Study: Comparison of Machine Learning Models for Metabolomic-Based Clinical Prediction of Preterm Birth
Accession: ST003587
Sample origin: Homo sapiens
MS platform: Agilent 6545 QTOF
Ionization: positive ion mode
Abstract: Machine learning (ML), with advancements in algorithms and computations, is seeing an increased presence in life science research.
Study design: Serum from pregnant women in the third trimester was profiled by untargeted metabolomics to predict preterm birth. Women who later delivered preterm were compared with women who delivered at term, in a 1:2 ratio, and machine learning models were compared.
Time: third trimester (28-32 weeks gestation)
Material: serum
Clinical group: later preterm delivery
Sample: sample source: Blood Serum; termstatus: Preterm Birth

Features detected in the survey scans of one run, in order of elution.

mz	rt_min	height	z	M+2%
351.151	3.37	1.1e3	-	-
167.996	3.37	7.1e2	-	-
237.073	3.37	6.7e2	-	-
243.182	3.37	4.1e3	2	-
432.208	3.37	2.8e3	1	-
241.068	3.37	2.6e3	1	-
334.172	3.37	1.5e3	-	-
277.116	3.37	1.1e3	-	-
260.148	3.37	1.0e3	-	-
485.356	3.37	9.7e2	-	-
170.081	3.37	8.0e2	-	-
289.124	3.37	7.8e2	-	-
163.034	3.38	3.0e3	-	-
184.096	3.38	2.1e3	-	-
425.189	3.38	8.0e2	-	-
225.109	3.38	3.2e3	-	-
445.240	3.38	2.0e3	-	-
367.182	3.38	2.0e3	-	-
202.107	3.38	1.2e3	-	-
228.132	3.38	9.8e2	-	-
254.138	3.38	9.5e2	-	-
437.310	3.38	8.1e2	-	-
120.080	3.39	1.6e3	-	-
395.177	3.39	9.8e2	-	-
316.162	3.39	7.4e2	-	-
203.023	3.39	6.4e2	-	-
321.142	3.39	2.1e3	-	-
249.156	3.39	1.3e3	-	-
194.079	3.39	1.1e3	-	-
298.095	3.39	8.0e2	-	-
409.192	3.40	7.3e2	-	-
293.146	3.41	4.5e3	1	-
139.051	3.41	2.9e3	-	-
233.089	3.41	1.8e3	-	-
299.159	3.41	1.3e3	-	-
256.175	3.41	2.4e3	1	-
323.100	3.41	1.7e3	1	-
277.107	3.41	6.3e2	-	-
223.143	3.42	1.0e3	-	-
201.109	3.42	2.0e3	-	-
87.028	3.42	1.7e3	-	-
219.053	3.43	2.8e3	-	-
73.064	3.43	1.9e3	-	-
569.291	3.43	1.3e3	1	-
167.002	3.43	9.3e2	-	-
107.541	3.43	8.5e2	-	-
117.091	3.43	8.3e2	-	-
133.051	3.43	7.2e2	-	-
89.059	3.43	1.4e3	-	-
173.019	3.43	1.0e3	-	-
111.043	3.43	9.9e2	-	-
172.133	3.43	9.0e2	-	-
145.017	3.44	8.8e2	-	-
548.379	3.44	7.8e2	-	-
117.102	3.44	1.9e3	-	-
346.175	3.44	8.8e2	-	-
271.078	3.44	7.6e2	-	-
267.132	3.45	1.2e3	-	-
221.169	3.45	1.0e3	-	-
200.128	3.46	1.3e3	-	-
241.154	3.46	1.0e3	-	-
277.115	3.46	7.4e2	-	-
478.250	3.46	3.9e3	1	-
130.065	3.46	3.8e3	1	-
117.057	3.46	3.2e3	-	-
160.075	3.46	2.0e3	-	-
115.054	3.46	2.0e3	-	-
91.054	3.46	1.7e3	-	-
243.044	3.46	8.0e2	-	-
203.053	3.46	7.0e2	-	-
420.208	3.46	6.4e2	-	-
651.221	3.46	6.3e2	-	-
394.232	3.47	4.3e3	1	-
409.186	3.47	4.1e3	1	-
143.073	3.47	4.1e3	-	-
142.065	3.47	2.6e3	-	-
302.146	3.47	2.3e3	-	-
289.048	3.47	1.4e3	-	-
406.193	3.47	8.4e2	-	-
462.219	3.47	8.0e2	-	-
306.038	3.47	6.3e2	-	-
113.512	3.47	6.3e2	-	-
249.061	3.47	3.0e3	1	-
243.083	3.47	1.7e3	-	-
323.156	3.47	1.3e3	-	-
635.323	3.47	1.1e3	1	-
122.025	3.47	1.0e3	-	-
447.132	3.47	8.4e2	-	-
335.090	3.47	6.0e2	-	-
195.063	3.48	1.1e3	-	-
142.539	3.48	8.6e2	-	-
379.182	3.48	8.4e2	-	-
270.096	3.48	7.0e2	-	-
271.114	3.48	1.9e3	-	-
301.124	3.49	2.0e3	-	-
238.107	3.49	1.9e3	-	-
617.313	3.49	1.5e3	1	-
401.214	3.49	6.1e2	-	-
515.282	3.49	1.9e3	1	-
200.090	3.50	1.4e3	-	-
373.191	3.50	1.2e3	-	-
136.073	3.50	1.2e3	-	-
464.234	3.50	1.2e3	1	-
289.124	3.51	3.4e3	1	-
269.098	3.52	2.2e3	-	-
172.052	3.52	2.0e3	-	-
321.149	3.52	9.2e2	-	-
299.112	3.52	8.2e2	-	-
262.104	3.52	6.2e2	-	-
237.159	3.53	2.0e3	1	-
240.122	3.53	1.5e3	-	-
258.109	3.53	1.2e3	-	-
197.128	3.53	1.2e3	-	-
174.049	3.53	7.0e2	-	-
209.137	3.53	6.6e2	-	-
189.123	3.53	1.7e3	-	-
303.094	3.53	1.1e3	-	-
255.133	3.53	8.0e2	-	-
160.034	3.53	6.1e2	-	-
602.312	3.54	2.2e3	1	-
178.084	3.54	2.1e3	-	-
233.062	3.54	1.6e3	-	-
199.156	3.54	8.2e2	-	-
173.107	3.54	9.0e2	-	-
177.050	3.54	8.1e2	-	-
144.174	3.55	4.4e3	1	-
102.091	3.55	9.9e2	-	-
115.075	3.55	6.4e2	-	-
253.153	3.55	6.0e2	-	-
506.245	3.56	3.6e3	1	-
167.067	3.56	1.2e3	-	-
418.224	3.57	2.4e3	1	-
388.182	3.57	6.3e2	-	-
315.140	3.57	6.1e2	-	-
404.214	3.57	4.0e3	1	-
432.209	3.57	4.0e3	1	-
153.052	3.57	3.7e3	-	-
337.172	3.57	1.4e3	1	-
556.308	3.57	8.8e2	-	-
210.043	3.57	7.7e2	-	-
291.133	3.57	7.4e2	-	-
226.015	3.57	7.1e2	-	-
97.991	3.57	6.1e2	-	-
169.017	3.58	4.3e3	-	-
113.059	3.58	2.8e3	-	-
105.525	3.58	2.6e3	-	-
448.240	3.58	1.8e3	1	-
131.036	3.58	1.5e3	-	-
305.097	3.58	1.0e3	-	-
261.064	3.58	9.3e2	-	-
150.044	3.58	7.8e2	-	-
299.145	3.58	7.2e2	-	-
327.078	3.58	6.7e2	-	-
319.162	3.58	4.5e3	-	-
151.032	3.58	3.5e3	1	-
126.091	3.58	1.9e3	-	-
165.138	3.59	1.2e3	-	-
275.135	3.59	1.2e3	1	-
185.078	3.59	1.0e3	-	-
96.520	3.59	9.4e2	-	-
240.158	3.59	9.2e2	-	-
56.049	3.59	8.1e2	-	-
543.284	3.59	2.2e3	-	-
148.112	3.59	2.0e3	-	-
103.590	3.59	1.3e3	-	-
410.226	3.60	1.7e3	1	-
200.127	3.60	1.2e3	-	-
224.591	3.60	6.9e2	-	-
211.057	3.61	2.8e3	-	-
154.084	3.61	1.9e3	-	-
132.102	3.61	1.5e3	-	-
109.041	3.61	7.2e2	-	-
229.104	3.62	3.8e3	1	-
221.078	3.62	3.8e3	1	-
182.080	3.62	2.3e3	-	-
158.117	3.62	1.2e3	-	-
271.164	3.62	1.1e3	-	-
259.114	3.62	9.5e2	-	-
159.065	3.62	8.3e2	-	-
239.088	3.62	1.5e3	-	-
168.099	3.62	1.4e3	-	-
180.099	3.62	1.4e3	-	-
263.079	3.62	8.3e2	-	-
212.090	3.62	7.0e2	-	-
208.094	3.63	1.9e3	-	-
374.203	3.63	7.5e2	-	-
194.079	3.63	7.8e2	-	-
345.150	3.63	7.7e2	-	-
316.210	3.63	7.3e2	-	-
515.281	3.63	6.2e2	-	-
189.123	3.64	2.8e3	1	-
478.250	3.64	2.8e3	-	-
244.153	3.64	1.7e3	-	-
437.223	3.65	8.2e2	-	-
185.105	3.66	7.0e2	-	-
208.133	3.67	3.8e3	-	-
171.099	3.67	1.7e3	-	-
198.083	3.67	8.7e2	-	-
122.546	3.67	6.8e2	-	-
102.091	3.67	4.3e3	-	-
117.549	3.67	2.4e3	-	-
96.080	3.67	1.4e3	-	-
153.578	3.67	8.7e2	-	-
106.041	3.67	8.5e2	-	-
76.523	3.68	1.5e3	-	-
125.535	3.68	1.2e3	-	-
133.065	3.68	1.1e3	-	-
311.127	3.68	8.7e2	-	-
124.007	3.68	7.6e2	-	-
97.537	3.68	7.2e2	-	-
239.070	3.68	6.2e2	-	-
413.214	3.68	2.6e3	1	-
234.109	3.68	1.7e3	-	-
232.154	3.68	7.9e2	-	-
158.096	3.69	1.4e3	-	-
172.097	3.69	6.8e2	-	-
255.170	3.70	4.3e3	1	-
344.156	3.70	1.4e3	-	-
184.097	3.71	1.1e3	-	-
255.087	3.71	8.6e2	-	-
300.200	3.71	1.7e3	-	-
265.154	3.71	1.4e3	-	-
283.174	3.71	1.3e3	-	-
238.104	3.71	1.1e3	-	-
181.060	3.71	6.1e2	-	-
213.109	3.72	3.5e3	-	-
287.160	3.72	9.9e2	2	-
110.536	3.72	6.4e2	-	-
136.046	3.72	6.1e2	-	-
259.114	3.73	4.2e3	1	-
209.136	3.73	1.9e3	-	-
161.064	3.73	1.0e3	-	-
225.042	3.73	1.7e3	-	-
81.017	3.73	1.4e3	-	-
335.157	3.73	9.2e2	-	-
123.080	3.74	4.1e3	1	-
95.085	3.74	3.4e3	-	-
207.062	3.74	2.1e3	-	-
163.073	3.74	1.4e3	-	-
187.096	3.74	1.3e3	-	-
240.120	3.74	7.3e2	-	-
543.277	3.74	1.5e3	-	-
131.049	3.74	9.4e2	-	-
169.086	3.75	2.0e3	-	-
249.070	3.75	1.4e3	-	-
133.538	3.75	1.3e3	-	-
151.077	3.75	1.1e3	-	-
243.054	3.75	9.5e2	-	-
205.104	3.75	7.9e2	-	-
653.361	3.75	3.5e3	1	-
200.090	3.75	7.9e2	-	-
284.184	3.75	7.1e2	-	-
252.132	3.75	6.9e2	-	-
352.222	3.76	1.2e3	-	-
264.122	3.76	6.6e2	-	-
159.113	3.77	2.1e3	-	-
154.086	3.77	6.1e2	-	-
330.177	3.78	2.7e3	1	-
180.099	3.78	3.6e3	-	-
319.135	3.78	3.5e3	1	-
129.102	3.78	2.0e3	-	-
359.166	3.78	1.2e3	-	-
211.143	3.78	6.1e2	-	-
195.098	3.79	2.6e3	-	-
239.138	3.79	1.6e3	-	-
343.030	3.79	1.1e3	-	-
155.106	3.79	8.4e2	-	-
446.225	3.79	7.5e2	-	-
318.177	3.79	6.4e2	-	-
190.083	3.80	3.3e3	-	-
388.183	3.80	1.0e3	-	-
617.313	3.80	9.3e2	-	-
293.098	3.80	6.7e2	-	-
171.112	3.81	4.3e3	1	-
144.101	3.81	2.9e3	-	-
193.083	3.81	2.0e3	-	-
556.308	3.81	1.3e3	1	-
125.107	3.82	1.8e3	-	-
142.976	3.82	9.2e2	-	-
432.209	3.82	8.5e2	-	-
315.147	3.82	6.9e2	-	-
178.083	3.83	2.8e3	-	-
197.128	3.83	1.5e3	-	-
408.247	3.83	6.0e2	-	-
229.104	3.83	4.5e3	1	-
102.091	3.83	3.2e3	-	-
271.114	3.83	3.0e3	-	-
295.128	3.83	1.8e3	-	-
156.102	3.83	8.3e2	-	-
197.078	3.84	4.6e3	-	-
243.083	3.84	1.7e3	-	-
506.303	3.84	7.0e2	-	-
248.128	3.84	1.3e3	-	-
484.259	3.84	9.5e2	-	-
97.065	3.84	8.0e2	-	-
361.172	3.85	9.3e2	-	-
291.130	3.85	8.9e2	-	-
139.075	3.85	8.2e2	-	-
290.158	3.85	6.8e2	-	-
247.143	3.85	2.5e3	1	-
269.126	3.85	1.6e3	-	-
501.266	3.85	1.0e3	-	-
245.135	3.86	9.0e2	-	-
225.073	3.86	4.5e3	-	-
270.130	3.86	2.3e3	-	-
529.292	3.86	1.6e3	-	-
185.115	3.87	4.1e3	1	-
483.256	3.87	3.6e3	-	-
285.129	3.87	3.4e3	1	13
294.133	3.87	8.9e2	-	-
299.145	3.88	4.5e3	1	-
505.300	3.88	2.4e3	-	-
215.088	3.88	2.1e3	-	-
307.128	3.88	2.1e3	-	-
202.180	3.88	1.0e3	-	-
168.018	3.88	9.5e2	-	-
152.068	3.88	6.3e2	-	-
524.282	3.88	9.8e2	1	-
195.098	3.89	4.1e3	-	-
257.134	3.89	6.4e2	-	-
138.091	3.89	1.2e3	-	-
253.154	3.90	2.8e3	1	-
196.094	3.90	2.4e3	-	-
250.083	3.90	9.9e2	-	-
193.046	3.90	1.9e3	-	-
191.044	3.90	7.1e2	-	-
256.024	3.91	1.1e3	-	-
308.109	3.91	9.1e2	-	-
233.125	3.91	3.8e3	-	-
330.177	3.91	2.0e3	-	-
243.119	3.92	1.9e3	-	-
359.166	3.92	1.2e3	-	-
179.127	3.92	2.1e3	-	-
405.217	3.92	7.9e2	-	-
125.107	3.93	2.2e3	-	-
199.057	3.93	1.5e3	-	-
88.039	3.93	1.4e3	-	-
197.128	3.93	1.2e3	-	-
240.158	3.93	9.3e2	-	-
208.094	3.93	8.9e2	-	-
437.223	3.93	6.1e2	-	-
125.059	3.94	3.2e3	-	-
147.041	3.94	1.5e3	-	-
190.083	3.94	1.1e3	-	-
224.091	3.94	9.6e2	-	-
521.295	3.94	9.1e2	1	-
191.029	3.94	8.8e2	-	-
195.062	3.95	1.3e3	-	-
445.230	3.95	1.0e3	-	-
125.541	3.95	8.2e2	-	-
239.125	3.95	3.9e3	1	-
289.124	3.95	2.8e3	-	-
194.117	3.95	2.2e3	1	-
344.226	3.95	2.1e3	1	-
101.021	3.95	9.8e2	-	-
247.078	3.95	6.4e2	-	-
182.115	3.96	4.0e3	-	-
303.131	3.96	2.0e3	1	-
176.068	3.96	1.8e3	-	-
255.170	3.96	1.5e3	-	-
123.080	3.96	6.8e2	-	-
404.214	3.96	3.8e3	-	-
345.177	3.96	1.7e3	1	-
124.076	3.96	7.1e2	-	-
192.063	3.97	1.9e3	-	-
263.073	3.97	1.2e3	-	-
207.071	3.97	8.4e2	-	-
163.039	3.97	1.7e3	-	-
170.081	3.97	8.0e2	-	-
218.138	3.97	7.1e2	-	-
257.098	3.98	1.1e3	-	-
269.186	3.98	6.4e2	-	-
144.080	3.99	4.7e3	1	-
183.101	3.99	3.8e3	1	-
478.250	3.99	1.8e3	1	20
183.062	3.99	1.7e3	-	-
499.250	3.99	1.4e3	1	-
211.057	3.99	1.1e3	-	-
654.345	3.99	2.0e3	1	-
589.319	4.00	3.3e3	1	-
388.219	4.00	2.8e3	-	-
188.069	4.00	1.1e3	-	-
285.155	4.00	7.4e2	-	-
764.429	4.00	2.5e3	-	-
245.185	4.00	2.1e3	-	-
386.203	4.00	2.0e3	-	-
158.047	4.00	1.5e3	-	-
151.073	4.00	1.4e3	-	-
137.534	4.00	1.2e3	-	-
181.102	4.00	1.1e3	-	-
189.013	4.00	1.0e3	-	-
215.022	4.00	8.4e2	-	-
176.036	4.00	7.8e2	-	-
154.049	4.00	7.1e2	-	-
427.230	4.01	8.1e2	-	-
360.189	4.01	6.7e2	-	-
444.245	4.01	6.6e2	-	-
95.085	4.01	8.0e2	-	-
179.067	4.02	2.9e3	-	-
557.293	4.02	1.0e3	1	-
